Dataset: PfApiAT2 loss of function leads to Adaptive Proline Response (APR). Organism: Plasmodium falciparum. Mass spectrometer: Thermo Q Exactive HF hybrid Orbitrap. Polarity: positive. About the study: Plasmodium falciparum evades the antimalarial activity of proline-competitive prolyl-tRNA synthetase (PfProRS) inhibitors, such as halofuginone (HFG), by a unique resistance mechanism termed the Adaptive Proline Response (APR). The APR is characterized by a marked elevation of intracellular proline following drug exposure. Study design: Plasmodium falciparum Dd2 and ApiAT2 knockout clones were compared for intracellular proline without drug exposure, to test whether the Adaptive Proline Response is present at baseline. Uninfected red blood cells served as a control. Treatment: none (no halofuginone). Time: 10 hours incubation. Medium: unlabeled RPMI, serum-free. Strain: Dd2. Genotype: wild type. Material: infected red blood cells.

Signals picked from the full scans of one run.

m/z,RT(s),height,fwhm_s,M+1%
85.649,442,4.4e5,8,-
218.151,442,2.9e5,7,-
771.350,442,9.4e5,7,-
364.930,442,9.0e5,9,-
70.540,442,6.3e5,9,-
277.098,442,6.2e5,9,-
93.203,442,3.8e5,7,-
669.370,442,3.0e5,3,-
185.115,443,2.3e6,11,-
703.865,443,1.6e6,9,-
703.363,443,6.4e5,3,-
91.980,443,1.3e6,7,-
737.858,443,3.9e5,4,-
668.869,444,1.1e6,8,-
296.943,444,3.2e5,8,-
304.058,444,4.4e5,7,-
90.980,444,9.4e5,7,-
226.973,444,3.2e5,5,-
363.929,445,2.9e6,9,-
102.128,445,1.4e6,1,-
160.968,445,1.0e6,9,-
226.933,445,7.7e5,8,-
158.958,445,7.4e5,5,-
132.003,445,6.3e5,10,-
92.981,445,5.2e5,10,-
74.096,445,1.7e6,1,-
158.973,445,2.9e5,9,-
203.223,445,7.3e5,6,-
90.981,445,3.2e5,4,-
90.980,447,6.0e5,1,-
91.980,447,1.1e6,3,-
72.081,447,3.5e5,2,-
146.165,447,1.3e6,3,-
226.970,448,2.9e5,2,-
90.974,448,5.4e5,4,-
146.165,448,1.4e6,4,-
216.922,448,1.1e6,3,-
80.948,448,4.0e5,3,-
218.919,448,3.9e5,2,-
352.897,448,3.1e5,2,-
130.159,449,1.5e6,2,-
72.081,449,8.1e5,2,-
142.948,449,2.5e6,1,-
644.389,450,3.5e5,6,-
118.065,450,6.7e5,7,-
104.107,450,8.0e5,5,-
327.090,450,3.1e5,3,-
283.126,450,5.7e5,3,14
103.131,451,2.0e6,3,-
118.086,451,1.5e6,2,-
80.131,451,5.5e5,1,-
504.867,451,3.5e5,3,-
170.100,451,1.5e6,1,-
594.836,451,3.6e5,3,-
145.108,451,3.1e5,4,-
130.159,451,2.8e6,3,-
322.886,451,2.1e6,3,3
261.144,451,8.9e5,3,15
390.873,451,7.6e5,3,-
526.849,451,5.2e5,3,-
368.892,451,4.5e5,3,-
300.904,452,1.8e6,3,-
216.985,452,6.8e5,4,-
458.861,452,6.0e5,3,-
436.879,452,5.7e5,3,-
238.966,452,3.8e5,3,-
254.899,452,2.6e6,3,-
298.024,452,1.3e6,2,9
195.003,452,6.0e5,5,-
442.845,452,5.5e5,3,-
310.139,452,3.8e5,3,-
277.077,452,3.8e5,3,-
233.113,452,1.2e6,3,10
306.075,452,1.2e6,2,7
728.407,452,5.4e5,1,41
255.095,452,5.0e5,3,12
151.084,452,3.1e5,2,-
374.857,452,9.8e5,4,-
660.420,452,5.8e5,2,39
269.110,453,1.2e6,4,10
173.021,453,5.2e5,4,-
291.092,453,5.1e5,3,14
214.079,453,3.3e5,9,-
247.128,453,2.3e6,4,10
306.870,453,1.3e6,4,-
352.876,453,7.4e5,4,-
426.829,453,5.8e5,4,-
393.018,453,4.0e5,5,12
102.091,454,3.3e5,32,-
229.154,454,1.6e6,3,14
404.847,454,1.1e6,5,-
124.938,454,2.0e6,4,-
502.824,454,1.2e6,5,-
371.036,454,1.2e6,5,15
638.438,454,8.8e5,4,38
524.806,454,4.6e5,5,-
157.097,454,4.5e5,4,-
183.975,454,4.5e5,8,-
125.130,454,2.9e5,4,-
349.054,455,1.0e6,5,14
